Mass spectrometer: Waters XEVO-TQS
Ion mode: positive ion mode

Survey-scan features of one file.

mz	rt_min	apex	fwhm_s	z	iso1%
428.782	1.39	2.2e7	5	-	-
428.654	1.39	2.1e7	5	-	-
428.846	1.39	2.1e7	6	-	-
428.910	1.39	2.0e7	6	-	-
428.590	1.39	2.0e7	6	-	-
427.182	1.39	1.9e7	6	-	-
95.764	1.39	1.8e7	9	-	-
121.046	1.39	1.7e7	13	-	-
138.839	1.39	1.6e7	15	-	-
96.084	1.39	1.5e7	30	-	-
139.031	1.39	1.5e7	18	-	-
429.102	1.39	1.5e7	5	-	-
96.148	1.39	1.5e7	16	-	-
120.534	1.39	1.5e7	14	-	-
96.020	1.39	1.5e7	24	-	-
138.583	1.39	1.4e7	15	-	-
95.700	1.39	1.4e7	24	-	-
95.508	1.39	1.3e7	9	-	-
120.598	1.39	1.3e7	27	-	-
137.367	1.40	2.5e7	13	-	-
138.967	1.40	1.6e7	17	-	-
138.903	1.40	1.5e7	24	-	-
348.008	1.42	5.1e7	4	-	-
347.944	1.42	4.8e7	4	-	-
347.752	1.42	4.7e7	4	-	-
347.880	1.42	4.7e7	4	-	-
347.560	1.42	4.6e7	4	-	-
348.072	1.42	4.5e7	4	-	-
347.688	1.42	4.5e7	4	-	-
347.624	1.42	4.5e7	4	-	-
347.816	1.42	4.5e7	4	-	-
347.496	1.42	4.1e7	4	-	-
348.136	1.42	4.0e7	4	-	-
347.432	1.42	3.6e7	4	-	-
348.200	1.42	3.5e7	4	-	-
347.368	1.42	3.1e7	4	-	-
348.264	1.42	2.7e7	4	-	-
348.328	1.42	1.5e7	4	-	-
148.952	1.42	1.4e7	10	-	-
148.888	1.42	1.4e7	10	-	-
148.568	1.42	1.4e7	14	-	-
347.880	1.59	6.5e7	5	-	-
348.008	1.59	6.4e7	5	-	-
347.816	1.59	6.1e7	6	-	-
348.072	1.59	6.0e7	5	-	-
347.944	1.59	6.0e7	5	-	-
347.752	1.59	5.9e7	5	-	-
347.624	1.59	5.9e7	5	-	-
347.688	1.59	5.8e7	6	-	-
347.560	1.59	5.7e7	5	-	-
348.136	1.59	5.7e7	5	-	-
347.496	1.59	4.7e7	6	-	-
347.432	1.59	4.1e7	5	-	-
348.200	1.59	3.9e7	5	-	-
347.368	1.59	3.4e7	7	-	-
348.264	1.59	3.0e7	6	-	-
348.328	1.59	2.4e7	4	-	-
347.304	1.59	1.9e7	4	-	-
348.392	1.59	1.5e7	5	-	-
227.038	4.83	1.3e7	46	-	-
110.677	5.13	1.3e7	91	-	-
476.146	5.58	1.3e7	10	-	-
476.018	5.60	1.3e7	9	-	-
180.506	5.78	1.4e7	248	-	-
520.054	5.80	1.8e7	8	-	-
519.990	5.80	1.7e7	7	-	-
520.118	5.81	1.5e7	7	-	-
519.862	5.81	1.5e7	8	-	-
520.246	5.81	1.5e7	9	-	-
519.798	5.81	1.5e7	8	-	-
519.926	5.81	1.4e7	7	-	-
519.734	5.81	1.4e7	7	-	-
520.182	5.83	1.5e7	9	-	-
564.025	6.02	2.0e7	6	-	-
563.769	6.02	2.0e7	6	-	-
563.833	6.02	1.9e7	6	-	-
564.089	6.02	1.9e7	6	-	-
564.153	6.02	1.8e7	7	-	-
564.217	6.02	1.7e7	7	-	-
563.641	6.02	1.6e7	5	-	-
563.705	6.02	1.6e7	6	-	-
563.897	6.02	1.6e7	7	-	-
564.345	6.02	1.5e7	7	-	-
563.577	6.02	1.4e7	5	-	-
563.961	6.03	2.0e7	6	-	-
564.281	6.03	1.5e7	6	-	-
181.146	6.07	1.4e7	253	-	-
607.997	6.22	2.0e7	5	-	-
607.933	6.22	2.0e7	5	-	-
607.805	6.22	2.0e7	4	-	-
608.061	6.22	2.0e7	6	-	-
608.125	6.22	1.8e7	6	-	-
608.189	6.22	1.8e7	7	-	-
607.741	6.22	1.7e7	5	-	-
608.253	6.22	1.7e7	6	-	-
607.869	6.22	1.7e7	5	-	-
608.381	6.22	1.5e7	5	-	-
607.677	6.22	1.5e7	5	-	-
608.445	6.22	1.4e7	5	-	-
608.317	6.22	1.3e7	5	-	-
165.145	6.28	1.4e7	275	-	-
180.954	6.32	1.7e7	252	-	-
164.953	6.38	1.5e7	275	-	-
651.776	6.38	1.4e7	5	-	-
652.032	6.40	1.7e7	6	-	-
180.890	6.40	1.6e7	275	-	-
652.288	6.40	1.6e7	5	-	-
652.160	6.40	1.6e7	6	-	-
652.096	6.40	1.5e7	6	-	-
651.968	6.40	1.5e7	5	-	-
652.224	6.40	1.4e7	6	-	-
651.840	6.40	1.4e7	5	-	-
651.904	6.40	1.3e7	5	-	-
651.712	6.40	1.3e7	6	-	-
164.633	6.43	1.3e7	280	-	-
180.762	6.45	1.5e7	263	-	-
165.081	6.47	1.4e7	265	-	-
181.082	6.48	1.5e7	253	-	-
577.850	6.50	1.3e7	5	-	-
696.196	6.57	1.5e7	5	-	-
695.940	6.57	1.3e7	5	-	-
696.324	6.57	1.3e7	5	-	-
452.912	6.62	7.9e7	8	-	-
453.232	6.62	7.6e7	7	-	-
452.784	6.62	7.0e7	7	-	-
453.296	6.62	6.7e7	8	-	-
452.720	6.62	6.2e7	8	-	-
452.656	6.62	5.9e7	8	-	-
453.424	6.62	5.7e7	7	-	-
452.592	6.62	5.1e7	7	-	-
453.552	6.62	3.5e7	7	-	-
453.808	6.62	2.7e7	6	-	-
453.872	6.62	2.6e7	7	-	-
453.744	6.62	2.5e7	8	-	-
454.064	6.62	2.4e7	7	-	-
454.192	6.62	2.3e7	8	-	-
454.000	6.62	2.3e7	8	-	-
454.256	6.62	2.1e7	8	-	-
453.104	6.63	8.2e7	7	-	-
452.976	6.63	8.1e7	8	-	-
453.168	6.63	8.1e7	8	-	-
453.040	6.63	7.8e7	7	-	-
452.848	6.63	7.1e7	8	-	-
453.360	6.63	5.8e7	8	-	-
453.488	6.63	4.6e7	6	-	-
453.616	6.63	3.2e7	8	-	-
454.128	6.63	2.7e7	8	-	-
453.680	6.63	2.6e7	8	-	-
452.528	6.63	2.4e7	7	-	-
453.936	6.63	2.3e7	8	-	-
454.320	6.63	1.8e7	7	-	-
454.384	6.63	1.5e7	8	-	-
454.448	6.63	1.4e7	8	-	-
454.512	6.63	1.3e7	8	-	-
164.761	6.65	1.4e7	267	-	-
621.950	6.67	1.5e7	5	-	-
622.014	6.67	1.4e7	5	-	-
622.078	6.67	1.4e7	5	-	-
622.142	6.67	1.3e7	5	-	-
621.694	6.67	1.3e7	5	-	-
621.886	6.67	1.3e7	5	-	-
180.698	6.73	1.6e7	269	-	-
665.921	6.83	1.6e7	5	-	-
665.857	6.83	1.5e7	5	-	-
666.241	6.83	1.5e7	5	-	-
666.177	6.83	1.4e7	5	-	-
666.113	6.83	1.4e7	5	-	-
665.793	6.83	1.4e7	5	-	-
164.569	6.83	1.3e7	264	-	-
164.889	6.87	1.4e7	290	-	-
181.018	6.95	1.6e7	287	-	-
181.787	6.98	1.4e7	33	-	-
182.235	7.00	1.5e7	27	-	-
181.979	7.00	1.5e7	28	-	-
181.595	7.00	1.3e7	21	-	-
181.851	7.02	1.6e7	27	-	-
182.043	7.03	1.7e7	26	-	-
182.171	7.03	1.6e7	26	-	-
182.299	7.03	1.3e7	29	-	-
181.915	7.05	1.4e7	28	-	-
180.570	7.08	1.5e7	240	-	-
182.107	7.08	1.5e7	29	-	-
181.723	7.08	1.3e7	29	-	-
164.697	7.17	1.3e7	263	-	-
180.826	7.40	1.6e7	288	-	-
180.634	7.44	1.6e7	266	-	-
165.017	7.50	1.4e7	267	-	-
148.504	7.67	1.5e7	41	-	-
148.888	7.75	2.2e7	32	-	-
148.952	7.77	1.9e7	39	-	-
148.440	7.77	1.4e7	34	-	-
148.632	7.80	1.6e7	42	-	-
148.760	7.82	1.7e7	39	-	-
149.016	7.82	1.7e7	37	-	-
148.696	7.82	1.7e7	40	-	-
148.568	7.82	1.7e7	41	-	-
149.144	7.82	1.5e7	39	-	-
148.824	7.84	1.7e7	34	-	-
226.014	7.89	2.0e7	9	-	-
226.142	7.89	1.8e7	8	-	-
225.694	7.89	1.8e7	8	-	-
226.270	7.89	1.8e7	9	-	-
225.566	7.89	1.4e7	9	-	-
226.334	7.89	1.3e7	8	-	-
225.950	7.90	2.1e7	8	-	-
226.078	7.90	2.0e7	9	-	-
225.886	7.90	2.0e7	8	-	-
225.822	7.90	1.8e7	9	-	-
226.206	7.90	1.7e7	8	-	-
225.758	7.90	1.6e7	10	-	-
225.630	7.90	1.5e7	10	-	-
399.916	8.14	1.8e7	49	-	-
400.044	8.14	1.8e7	76	-	-
399.788	8.14	1.7e7	53	-	-
400.236	8.14	1.7e7	58	-	-
400.172	8.19	1.9e7	60	-	-
399.852	8.19	1.7e7	58	-	-
399.660	8.19	1.4e7	66	-	-
400.364	8.19	1.3e7	47	-	-
399.980	8.25	1.6e7	53	-	-
399.724	8.25	1.5e7	53	-	-
400.108	8.27	1.9e7	57	-	-
404.652	8.32	1.3e8	121	-	-
400.300	8.32	1.4e7	46	-	-
444.080	8.40	1.3e8	66	-	-
444.144	8.42	1.3e8	67	-	-
444.272	8.44	1.3e8	65	-	-
444.208	8.44	1.3e8	67	-	-
444.016	8.44	1.3e8	67	-	-
443.952	8.44	1.3e8	67	-	-
443.824	8.44	1.3e8	63	-	-
443.760	8.44	1.3e8	63	-	-
285.731	8.44	1.3e7	23	-	-
58.513	8.44	1.3e7	115	-	-
148.504	8.45	1.5e7	26	-	-
464.113	8.45	1.4e7	31	-	-
285.987	8.45	1.3e7	14	-	-
404.652	8.47	1.3e8	121	-	-
148.888	8.47	1.8e7	27	-	-
286.051	8.47	1.5e7	15	-	-
285.859	8.47	1.3e7	10	-	-
370.346	8.49	1.4e7	19	-	-
444.336	8.52	1.3e8	62	-	-
444.272	8.52	1.3e8	65	-	-
444.144	8.52	1.3e8	67	-	-
443.952	8.52	1.3e8	67	-	-
443.888	8.52	1.3e8	65	-	-
443.760	8.52	1.3e8	63	-	-
443.695	8.52	1.3e8	62	-	-
149.080	8.52	1.8e7	35	-	-
148.440	8.52	1.4e7	23	-	-
149.208	8.52	1.4e7	10	-	-
443.632	8.56	1.3e8	59	-	-
448.944	8.56	2.2e7	49	-	-
148.568	8.56	1.6e7	27	-	-
463.729	8.56	1.6e7	32	-	-
148.824	8.56	1.6e7	32	-	-
428.398	8.56	1.4e7	34	-	-
448.688	8.57	2.0e7	48	-	-
148.760	8.57	1.8e7	29	-	-
148.696	8.57	1.6e7	31	-	-
149.144	8.57	1.6e7	28	-	-
446.000	8.57	1.5e7	43	-	-
149.016	8.57	1.5e7	26	-	-
463.985	8.57	1.4e7	5	-	-
463.857	8.57	1.3e7	37	-	-
449.072	8.59	2.2e7	52	-	-
404.588	8.61	1.3e8	118	-	-
405.420	8.61	1.3e8	118	-	-
427.630	8.61	2.2e7	54	-	-
428.078	8.61	1.8e7	47	-	-
443.440	8.61	1.8e7	34	-	-
446.128	8.61	1.7e7	38	-	-
427.950	8.61	1.7e7	54	-	-
428.014	8.61	1.7e7	45	-	-
427.822	8.61	1.7e7	58	-	-
446.256	8.61	1.6e7	37	-	-
426.670	8.62	4.5e7	54	-	-
426.606	8.62	4.2e7	52	-	-
449.328	8.62	1.8e7	42	-	-
427.886	8.62	1.8e7	46	-	-
428.206	8.62	1.8e7	47	-	-
399.276	8.62	1.7e7	10	-	-
443.632	8.64	1.3e8	59	-	-
443.695	8.64	1.3e8	62	-	-
443.568	8.64	1.3e8	52	-	-
445.232	8.64	7.5e7	49	-	-
444.976	8.64	7.3e7	49	-	-
444.912	8.64	7.3e7	49	-	-
398.956	8.64	2.0e7	14	-	-
399.148	8.64	2.0e7	13	-	-
399.212	8.64	1.7e7	12	-	-
398.828	8.64	1.7e7	12	-	-
446.192	8.64	1.5e7	42	-	-
398.636	8.64	1.5e7	11	-	-
444.464	8.66	1.3e8	53	-	-
444.592	8.66	1.0e8	48	-	-
444.656	8.66	9.4e7	48	-	-
444.720	8.66	9.0e7	49	-	-
444.784	8.66	8.3e7	49	-	-
444.848	8.66	7.5e7	49	-	-
445.168	8.66	7.1e7	50	-	-
445.296	8.66	6.5e7	50	-	-
445.424	8.66	5.1e7	51	-	-
399.084	8.66	2.0e7	13	-	-
398.892	8.66	1.9e7	14	-	-
398.764	8.66	1.9e7	17	-	-
399.020	8.66	1.9e7	14	-	-
398.700	8.66	1.7e7	14	-	-
398.572	8.66	1.4e7	9	-	-
445.872	8.67	1.7e7	39	-	-
787.979	8.67	1.3e7	9	-	-
426.990	8.69	5.6e7	51	-	-
427.118	8.69	5.5e7	51	-	-
427.054	8.69	5.5e7	54	-	-
426.798	8.69	5.1e7	52	-	-
448.752	8.69	2.1e7	49	-	-
788.107	8.69	1.3e7	10	-	-
788.043	8.69	1.3e7	6	-	-
443.503	8.71	6.4e7	49	-	-
426.926	8.71	5.6e7	52	-	-
426.734	8.71	4.9e7	56	-	-
445.488	8.71	4.0e7	48	-	-
448.880	8.71	2.6e7	47	-	-
449.008	8.71	2.5e7	47	-	-
449.136	8.71	2.4e7	50	-	-
449.200	8.71	2.4e7	48	-	-
427.566	8.71	2.3e7	54	-	-
448.816	8.71	2.2e7	40	-	-
449.264	8.71	2.0e7	51	-	-
448.560	8.71	1.6e7	42	-	-
446.320	8.71	1.4e7	33	-	-
788.235	8.71	1.3e7	7	-	-
787.915	8.71	1.3e7	8	-	-
445.616	8.72	2.9e7	46	-	-
445.680	8.72	2.2e7	51	-	-
448.624	8.72	2.0e7	43	-	-
426.478	8.72	1.4e7	25	-	-
445.104	8.74	7.1e7	51	-	-
427.246	8.74	5.4e7	54	-	-
427.438	8.74	3.6e7	53	-	-
445.744	8.74	1.8e7	50	-	-
445.808	8.74	1.5e7	38	-	-
173.082	8.74	1.3e7	23	-	-
405.420	8.76	1.3e8	118	-	-
444.528	8.76	1.3e8	49	-	-
445.040	8.76	7.7e7	51	-	-
445.360	8.76	6.1e7	51	-	-
445.552	8.76	3.1e7	50	-	-
285.795	8.76	1.6e7	18	-	-
404.588	8.77	1.3e8	118	-	-
444.400	8.77	1.3e8	58	-	-
449.392	8.77	1.6e7	36	-	-
445.936	8.77	1.6e7	43	-	-
446.384	8.77	1.3e7	32	-	-
315.173	8.77	1.3e7	16	-	-
358.761	8.79	5.8e7	87	-	-
426.862	8.79	5.8e7	55	-	-
359.145	8.79	3.7e7	86	-	-
426.542	8.79	3.5e7	48	-	-
427.758	8.79	2.0e7	51	-	-
446.064	8.79	1.8e7	45	-	-
359.017	8.81	5.5e7	81	-	-
358.441	8.81	5.1e7	88	-	-
358.377	8.81	4.3e7	87	-	-
360.553	8.81	4.1e7	88	-	-
428.142	8.81	1.6e7	54	-	-
286.051	8.81	1.5e7	22	-	-
121.110	8.81	1.3e7	56	-	-
358.697	8.82	5.7e7	87	-	-
358.633	8.82	5.6e7	87	-	-
358.505	8.82	5.2e7	87	-	-
369.770	8.82	1.9e7	39	-	-
369.962	8.82	1.7e7	46	-	-
370.346	8.82	1.6e7	21	-	-
369.706	8.82	1.5e7	42	-	-
286.371	8.82	1.3e7	16	-	-
407.021	8.84	4.3e7	71	-	-
407.469	8.84	2.5e7	63	-	-
407.533	8.84	1.8e7	73	-	-
370.282	8.84	1.8e7	44	-	-
286.243	8.84	1.5e7	32	-	-
285.923	8.84	1.5e7	67	-	-
286.307	8.84	1.4e7	9	-	-
428.334	8.84	1.4e7	41	-	-
386.923	8.86	1.3e8	94	-	-
386.987	8.86	1.3e8	95	-	-
387.115	8.86	1.3e8	95	-	-
405.484	8.86	1.3e8	102	-	-
387.051	8.86	1.3e8	98	-	-
387.179	8.86	1.3e8	94	-	-
443.632	8.86	1.3e8	59	-	-
285.539	8.86	2.1e7	81	-	-
286.115	8.86	1.7e7	59	-	-
285.987	8.86	1.7e7	13	-	-
285.667	8.86	1.7e7	40	-	-
286.179	8.86	1.6e7	50	-	-
331.431	8.86	1.5e7	7	-	-
387.243	8.87	1.3e8	88	-	-
427.310	8.87	4.6e7	54	-	-
